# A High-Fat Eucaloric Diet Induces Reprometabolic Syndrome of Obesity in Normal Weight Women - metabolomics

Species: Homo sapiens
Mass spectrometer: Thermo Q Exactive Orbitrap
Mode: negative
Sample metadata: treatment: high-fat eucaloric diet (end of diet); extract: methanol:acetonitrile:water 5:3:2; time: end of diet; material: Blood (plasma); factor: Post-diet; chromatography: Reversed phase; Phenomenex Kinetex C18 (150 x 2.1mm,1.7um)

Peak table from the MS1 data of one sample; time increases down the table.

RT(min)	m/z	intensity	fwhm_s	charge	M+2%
1.15	144.040	1.8e4	36	-	-
1.15	145.024	1.7e4	35	-	-
1.15	157.025	1.7e4	35	-	-
1.15	123.038	1.2e4	34	-	-
1.15	200.952	1.1e4	21	-	-
1.15	171.066	1.1e4	27	-	-
1.18	116.933	2.0e4	44	-	-
1.18	125.023	1.3e4	13	-	-
1.18	207.077	1.3e4	15	-	-
1.18	145.086	1.2e4	28	-	-
1.18	139.943	1.1e4	10	-	-
1.18	166.957	1.2e4	6	-	-
1.18	158.056	1.1e4	32	-	-
1.20	116.961	2.1e4	10	-	-
1.20	193.926	1.5e4	36	-	-
1.20	116.934	1.1e4	21	-	-
1.21	85.003	4.0e5	40	-	-
1.21	114.933	3.7e5	44	-	-
1.21	95.979	1.9e5	43	-	-
1.21	173.957	1.9e5	39	1	-
1.21	218.963	1.4e5	41	-	-
1.21	96.976	1.2e5	31	-	-
1.21	100.003	1.1e5	38	-	-
1.21	118.931	6.3e4	43	-	-
1.21	141.985	5.4e4	42	-	-
1.21	97.003	4.6e4	31	-	-
1.21	135.019	3.7e4	35	-	-
1.21	139.014	3.0e4	32	-	-
1.21	114.030	2.8e4	35	-	-
1.21	237.007	2.7e4	10	-	-
1.21	94.003	2.6e4	39	-	-
1.21	142.025	2.5e4	34	-	-
1.21	169.908	2.4e4	39	-	-
1.21	156.943	2.1e4	20	-	-
1.21	275.881	1.7e4	30	-	-
1.21	214.072	1.4e4	13	-	-
1.21	125.054	1.4e4	25	-	-
1.21	186.051	1.4e4	19	-	-
1.21	188.006	1.4e4	15	-	-
1.21	153.041	1.3e4	21	-	-
1.21	172.965	1.3e4	11	-	-
1.21	147.040	1.2e4	36	-	-
1.21	192.022	1.1e4	8	-	-
1.21	278.930	1.1e4	29	-	-
1.21	207.105	1.1e4	11	-	-
1.21	109.014	1.1e4	11	-	-
1.22	90.018	8.3e4	37	-	-
1.22	117.029	4.3e4	34	-	-
1.22	109.003	2.2e4	33	-	-
1.22	196.885	1.9e4	41	-	-
1.22	94.040	1.7e4	30	-	-
1.22	157.005	1.4e4	25	-	-
1.22	205.073	1.3e4	25	-	-
1.22	124.998	1.1e4	10	-	-
1.22	200.067	1.1e4	3	-	-
1.24	79.956	1.6e4	17	-	-
1.25	257.925	3.2e4	36	-	-
1.25	107.049	3.1e4	16	-	-
1.25	292.892	1.6e4	31	-	-
1.26	90.008	2.3e4	39	-	-
1.27	99.027	2.4e4	42	-	-
1.27	174.920	1.3e4	30	-	-
1.27	186.998	1.2e4	16	-	-
1.28	92.964	1.9e4	27	-	-
1.28	190.928	1.3e4	14	-	-
1.28	80.000	1.1e4	4	-	-
1.28	112.026	1.1e4	17	-	-
1.30	345.003	1.6e4	7	-	-
1.30	215.914	1.4e4	34	-	-
1.30	131.035	1.2e4	7	-	-
1.31	293.892	1.2e4	25	-	-
1.31	116.924	4.0e4	11	-	-
1.32	118.926	1.6e5	9	-	-
1.32	116.923	4.6e4	13	-	-
1.32	94.982	1.9e4	5	-	-
1.32	149.060	1.8e4	10	-	-
1.32	172.965	1.1e4	5	-	-
1.33	290.894	1.2e4	17	-	-
1.36	272.884	8.3e4	29	-	-
1.36	273.884	1.7e4	31	-	-
1.36	350.861	1.3e4	4	-	-
1.36	274.897	1.3e4	5	-	-
1.37	84.989	3.7e5	3	-	-
1.37	116.961	2.5e4	4	-	-
1.37	256.847	1.6e4	31	-	-
1.37	94.982	1.6e4	4	-	-
1.38	156.920	8.0e4	13	-	-
1.38	152.938	6.0e4	42	-	-
1.38	118.941	3.1e4	19	-	-
1.38	136.969	1.8e4	9	-	-
1.38	254.907	1.6e4	33	-	-
1.38	115.002	1.6e4	3	-	-
1.38	314.928	1.3e4	9	-	-
1.38	156.954	1.3e5	3	-	-
1.38	194.939	1.2e5	21	-	-
1.38	254.961	5.6e4	17	-	-
1.38	178.902	5.1e4	4	-	-
1.38	138.909	4.7e4	7	-	-
1.38	200.944	4.6e4	4	-	-
1.38	178.962	4.1e4	17	-	-
1.38	166.957	3.0e4	3	-	-
1.38	300.912	2.5e4	7	-	-
1.38	174.920	2.4e4	3	-	-
1.38	154.935	2.4e4	6	-	-
1.38	234.932	2.3e4	3	-	-
1.38	276.943	1.5e4	2	-	-
1.38	131.035	1.3e4	7	-	-
1.38	195.939	1.3e4	23	-	-
1.38	236.912	1.1e4	3	-	-
1.39	184.949	2.4e5	3	-	-
1.39	162.959	2.1e5	3	-	-
1.39	176.983	1.6e5	9	-	-
1.39	100.984	1.4e5	6	-	-
1.39	240.945	1.3e5	5	-	-
1.39	228.932	1.1e5	3	-	-
1.39	188.939	9.8e4	3	-	-
1.39	204.970	6.6e4	3	-	-
1.39	198.965	4.6e4	4	-	-
1.39	180.925	4.6e4	4	-	-
1.39	262.928	4.5e4	4	-	-
1.39	122.966	3.7e4	3	-	-
1.39	222.927	3.6e4	2	-	-
1.39	182.988	3.1e4	4	-	-
1.39	294.904	3.0e4	2	-	-
1.39	270.943	2.9e4	3	-	-
1.39	164.956	2.5e4	6	-	-
1.39	244.875	2.4e4	3	-	-
1.39	272.922	1.9e4	2	-	-
1.39	246.898	1.7e4	2	-	-
1.39	164.977	1.7e4	2	-	-
1.39	182.923	1.6e4	2	-	-
1.39	185.949	1.6e4	3	-	-
1.39	220.913	1.6e4	3	-	-
1.39	241.945	1.6e4	5	-	-
1.39	124.982	1.4e4	2	-	-
1.39	242.942	1.4e4	6	-	-
1.39	206.950	1.3e4	2	-	-
1.39	322.895	1.3e4	2	-	-
1.40	190.954	3.6e5	3	-	-
1.40	256.927	1.2e5	3	-	-
1.40	230.955	1.2e5	4	-	-
1.40	206.897	9.7e4	3	-	-
1.40	150.961	5.2e4	4	-	-
1.40	163.967	5.1e4	5	-	-
1.40	296.920	4.8e4	2	-	-
1.40	168.972	4.8e4	4	-	-
1.40	144.974	3.9e4	3	-	-
1.40	208.921	3.7e4	3	-	-
1.40	308.933	3.5e4	3	-	-
1.40	224.942	3.4e4	3	-	-
1.40	246.890	2.3e4	3	-	-
1.40	186.929	2.1e4	5	-	-
1.40	142.948	2.1e4	3	-	-
1.40	230.947	2.0e4	3	-	-
1.40	400.870	1.6e4	2	-	-
1.40	248.914	1.5e4	2	-	-
1.40	310.936	1.4e4	2	-	-
1.41	258.943	2.0e5	3	-	-
1.41	324.915	8.1e4	3	-	-
1.41	272.958	4.8e4	3	-	-
1.41	252.938	3.9e4	4	-	-
1.41	330.915	2.7e4	4	-	-
1.41	364.907	2.4e4	2	-	-
1.41	338.930	2.0e4	2	-	-
1.41	406.918	1.6e4	2	-	-
1.41	202.960	1.4e4	3	-	-
1.41	432.895	1.5e4	2	-	-
1.41	390.882	1.3e4	3	-	-
1.42	326.930	1.6e5	3	-	-
1.42	392.902	5.3e4	3	-	-
1.42	104.952	5.0e4	5	-	-
1.42	460.890	4.6e4	3	-	-
1.42	276.909	2.2e4	3	-	-
1.42	170.943	1.9e4	4	-	-
1.42	500.882	1.9e4	2	-	-
1.42	126.904	1.7e4	50	-	-
1.42	376.921	1.6e4	2	-	-
1.42	474.905	1.1e4	3	-	-
1.43	356.941	3.0e5	4	1	-
1.43	234.981	2.2e5	8	-	-
1.43	102.955	1.5e5	5	-	-
1.43	300.953	1.5e5	4	-	-
1.43	232.965	1.4e5	5	-	-
1.43	394.918	1.3e5	3	-	-
1.43	128.979	1.2e5	5	-	-
1.43	462.905	1.0e5	3	-	-
1.43	184.915	9.0e4	5	-	-
1.43	112.980	8.3e4	2	-	-
1.43	229.019	6.4e4	2	-	-
1.43	244.971	5.1e4	5	-	-
1.43	528.877	4.8e4	3	-	-
1.43	596.865	4.7e4	3	-	-
1.43	274.886	4.5e4	4	-	-
1.43	340.946	4.4e4	4	-	-
1.43	129.975	4.3e4	3	-	-
1.43	126.994	4.0e4	5	-	-
1.43	408.933	4.0e4	4	-	-
1.43	544.908	3.8e4	4	-	-
1.43	157.011	3.4e4	9	-	-
1.43	298.943	3.3e4	6	-	-
